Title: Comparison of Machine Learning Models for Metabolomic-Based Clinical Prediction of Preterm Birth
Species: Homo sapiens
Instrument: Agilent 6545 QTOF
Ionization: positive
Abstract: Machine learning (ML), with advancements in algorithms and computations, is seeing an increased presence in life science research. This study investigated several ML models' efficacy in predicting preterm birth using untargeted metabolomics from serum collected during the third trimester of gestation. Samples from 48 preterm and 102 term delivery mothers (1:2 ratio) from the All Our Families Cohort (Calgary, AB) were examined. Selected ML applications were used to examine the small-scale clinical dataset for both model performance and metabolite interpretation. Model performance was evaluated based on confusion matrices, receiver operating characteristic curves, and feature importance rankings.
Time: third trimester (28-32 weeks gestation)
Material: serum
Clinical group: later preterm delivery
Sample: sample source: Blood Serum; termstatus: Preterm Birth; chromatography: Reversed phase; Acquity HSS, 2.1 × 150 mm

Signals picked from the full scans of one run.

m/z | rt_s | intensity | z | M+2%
253.140 | 331 | 3.8e3 | 1 | -
211.094 | 331 | 1.1e3 | - | -
197.078 | 331 | 8.0e2 | - | -
223.093 | 332 | 1.9e3 | - | -
247.093 | 332 | 5.7e2 | - | -
299.182 | 333 | 6.7e2 | - | -
497.308 | 333 | 5.3e2 | - | -
567.333 | 333 | 1.6e3 | - | -
375.198 | 333 | 7.3e2 | - | -
215.127 | 333 | 6.3e2 | - | -
154.123 | 334 | 6.5e2 | - | -
348.076 | 334 | 7.7e2 | - | -
225.146 | 335 | 9.5e2 | - | -
326.095 | 335 | 5.2e2 | - | -
269.136 | 335 | 3.1e3 | 1 | -
239.125 | 335 | 1.5e3 | - | -
179.002 | 335 | 1.3e3 | - | -
340.146 | 335 | 6.9e2 | - | -
137.054 | 335 | 6.0e2 | - | -
283.151 | 335 | 1.7e3 | - | -
217.989 | 335 | 8.0e2 | - | -
159.065 | 335 | 5.4e2 | - | -
235.153 | 336 | 2.1e3 | 1 | -
101.060 | 336 | 1.7e3 | - | -
563.198 | 336 | 6.4e2 | - | -
197.115 | 337 | 1.1e3 | - | -
245.174 | 337 | 9.8e2 | - | -
205.083 | 337 | 3.2e3 | - | -
267.120 | 337 | 2.1e3 | 1 | -
321.130 | 337 | 9.3e2 | - | -
271.115 | 338 | 3.9e3 | 1 | -
281.099 | 338 | 1.9e3 | 1 | -
235.093 | 338 | 1.7e3 | - | -
611.359 | 338 | 9.2e2 | 1 | -
345.187 | 338 | 7.6e2 | - | -
444.315 | 338 | 6.6e2 | - | -
208.130 | 338 | 5.8e2 | - | -
209.079 | 338 | 5.5e2 | - | -
191.128 | 338 | 2.8e3 | - | -
188.000 | 338 | 2.7e3 | - | -
237.109 | 338 | 1.9e3 | - | -
117.091 | 338 | 9.8e2 | - | -
351.110 | 338 | 6.7e2 | - | -
71.085 | 338 | 5.8e2 | - | -
149.012 | 338 | 5.7e2 | - | -
131.001 | 338 | 4.0e3 | - | -
217.081 | 338 | 2.8e3 | - | -
99.080 | 338 | 1.5e3 | - | -
465.199 | 338 | 1.4e3 | - | -
218.087 | 338 | 1.2e3 | - | -
161.065 | 338 | 1.2e3 | - | -
172.028 | 338 | 1.1e3 | - | -
156.068 | 338 | 9.1e2 | - | -
296.156 | 338 | 8.4e2 | - | -
434.158 | 338 | 8.0e2 | - | -
202.112 | 338 | 7.4e2 | - | -
213.110 | 339 | 3.3e3 | 1 | -
109.101 | 339 | 1.5e3 | - | -
292.070 | 339 | 1.5e3 | - | -
201.096 | 339 | 1.1e3 | - | -
307.151 | 339 | 8.9e2 | - | -
126.549 | 339 | 8.7e2 | - | -
155.107 | 339 | 7.2e2 | - | -
127.112 | 339 | 6.8e2 | - | -
136.056 | 339 | 7.0e2 | - | -
376.108 | 339 | 1.7e3 | 1 | -
303.119 | 339 | 5.8e2 | - | -
186.221 | 340 | 1.3e3 | - | -
177.088 | 340 | 2.0e3 | - | -
184.206 | 340 | 9.7e2 | - | -
191.031 | 341 | 1.1e3 | - | -
273.120 | 341 | 9.4e2 | - | -
122.096 | 341 | 8.5e2 | - | -
169.050 | 341 | 6.2e2 | - | -
188.107 | 341 | 6.1e2 | - | -
235.130 | 341 | 5.5e2 | - | -
234.112 | 341 | 2.4e3 | - | -
419.224 | 341 | 9.1e2 | - | -
142.122 | 341 | 7.8e2 | - | -
220.130 | 342 | 8.6e2 | - | -
181.120 | 342 | 6.2e2 | - | -
475.206 | 343 | 1.8e3 | 1 | -
325.159 | 343 | 5.7e2 | - | -
224.186 | 344 | 6.0e2 | - | -
333.144 | 344 | 3.6e3 | 1 | -
207.159 | 344 | 1.8e3 | - | -
267.156 | 344 | 1.1e3 | - | -
192.066 | 344 | 8.2e2 | - | -
488.341 | 344 | 6.6e2 | - | -
247.153 | 344 | 6.2e2 | - | -
261.109 | 344 | 5.2e2 | - | -
144.982 | 345 | 1.6e3 | - | -
280.165 | 345 | 1.3e3 | 1 | -
176.071 | 345 | 6.3e2 | - | -
489.161 | 345 | 6.4e2 | - | -
233.201 | 345 | 5.7e2 | - | -
253.140 | 346 | 3.6e3 | 1 | -
153.128 | 346 | 1.5e3 | - | -
151.070 | 346 | 1.4e3 | - | -
224.126 | 346 | 8.9e2 | - | -
135.117 | 346 | 7.9e2 | - | -
263.185 | 346 | 7.3e2 | - | -
227.164 | 346 | 6.7e2 | - | -
463.250 | 347 | 9.8e2 | - | -
315.177 | 347 | 6.4e2 | - | -
98.984 | 347 | 1.8e3 | - | -
309.226 | 348 | 8.5e2 | - | -
310.200 | 348 | 6.9e2 | - | -
357.188 | 348 | 3.9e3 | 1 | -
538.326 | 348 | 8.7e2 | - | -
238.142 | 348 | 6.9e2 | - | -
265.104 | 349 | 1.2e3 | - | -
301.162 | 349 | 6.4e2 | - | -
164.070 | 349 | 5.5e2 | - | -
537.323 | 349 | 4.1e3 | - | -
200.128 | 349 | 1.2e3 | - | -
309.130 | 349 | 8.7e2 | - | -
314.231 | 349 | 1.3e3 | - | -
269.099 | 349 | 8.1e2 | - | -
201.048 | 349 | 5.9e2 | - | -
206.115 | 349 | 5.5e2 | - | -
181.122 | 349 | 5.2e2 | - | -
251.088 | 350 | 2.7e3 | 1 | -
241.141 | 350 | 2.0e3 | - | -
274.141 | 350 | 1.8e3 | 1 | -
136.056 | 350 | 1.5e3 | - | -
246.130 | 350 | 1.2e3 | - | -
169.086 | 350 | 9.9e2 | - | -
149.012 | 350 | 7.7e2 | - | -
176.105 | 350 | 1.9e3 | - | -
235.092 | 350 | 1.6e3 | - | -
205.083 | 350 | 1.6e3 | - | -
327.143 | 350 | 7.1e2 | - | -
211.604 | 350 | 6.9e2 | - | -
311.146 | 350 | 6.9e2 | - | -
301.141 | 350 | 5.2e2 | - | -
174.120 | 351 | 2.4e3 | - | -
296.108 | 351 | 9.4e2 | - | -
225.110 | 351 | 7.5e2 | - | -
297.172 | 351 | 3.5e3 | 2 | -
212.098 | 351 | 2.5e3 | 2 | -
321.121 | 351 | 2.3e3 | - | -
223.049 | 351 | 1.6e3 | - | -
297.062 | 351 | 1.6e3 | - | -
229.076 | 351 | 1.6e3 | - | -
219.089 | 351 | 1.3e3 | - | -
273.070 | 351 | 1.3e3 | - | -
360.057 | 351 | 1.1e3 | - | -
324.136 | 351 | 1.0e3 | - | -
263.057 | 351 | 8.7e2 | - | -
403.228 | 351 | 8.2e2 | - | -
286.659 | 351 | 7.9e2 | - | -
332.120 | 351 | 7.2e2 | - | -
331.617 | 351 | 6.6e2 | - | -
314.149 | 351 | 6.1e2 | - | -
140.068 | 351 | 5.7e2 | - | -
131.929 | 351 | 5.2e2 | - | -
455.171 | 351 | 3.7e3 | 1 | 38
307.157 | 351 | 3.3e3 | 2 | -
425.212 | 351 | 2.9e3 | 1 | -
291.052 | 351 | 2.6e3 | - | -
202.113 | 351 | 2.6e3 | 2 | -
281.098 | 351 | 2.0e3 | - | -
313.148 | 351 | 1.9e3 | 2 | -
419.194 | 351 | 1.8e3 | 1 | -
298.172 | 351 | 9.5e2 | - | -
345.157 | 351 | 8.3e2 | - | -
273.109 | 351 | 6.0e2 | - | -
117.091 | 352 | 1.4e3 | - | -
161.065 | 352 | 1.3e3 | - | -
107.966 | 352 | 9.9e2 | - | -
220.086 | 352 | 8.0e2 | - | -
456.140 | 352 | 5.9e2 | - | -
231.106 | 352 | 5.6e2 | - | -
203.109 | 352 | 5.5e2 | - | -
581.349 | 352 | 2.7e3 | 1 | -
343.067 | 352 | 2.5e3 | 1 | -
71.086 | 352 | 1.4e3 | - | -
217.589 | 352 | 1.2e3 | - | -
112.991 | 352 | 5.7e2 | - | -
155.038 | 352 | 5.3e2 | - | -
203.065 | 353 | 1.0e3 | - | -
237.109 | 353 | 2.0e3 | - | -
196.131 | 353 | 7.4e2 | - | -
507.276 | 353 | 6.5e2 | - | -
375.234 | 354 | 3.5e3 | 1 | -
329.193 | 354 | 2.5e3 | 1 | -
283.151 | 354 | 1.9e3 | - | -
172.028 | 354 | 1.5e3 | - | -
156.068 | 354 | 1.2e3 | - | -
253.103 | 354 | 7.4e2 | - | -
263.129 | 354 | 5.9e2 | - | -
241.104 | 354 | 1.9e3 | - | -
404.194 | 354 | 6.2e2 | - | -
326.095 | 354 | 2.4e3 | 1 | -
179.599 | 354 | 1.3e3 | - | -
274.658 | 354 | 1.3e3 | 2 | -
129.090 | 354 | 8.3e2 | - | -
219.098 | 354 | 7.5e2 | - | -
348.077 | 354 | 5.6e2 | - | -
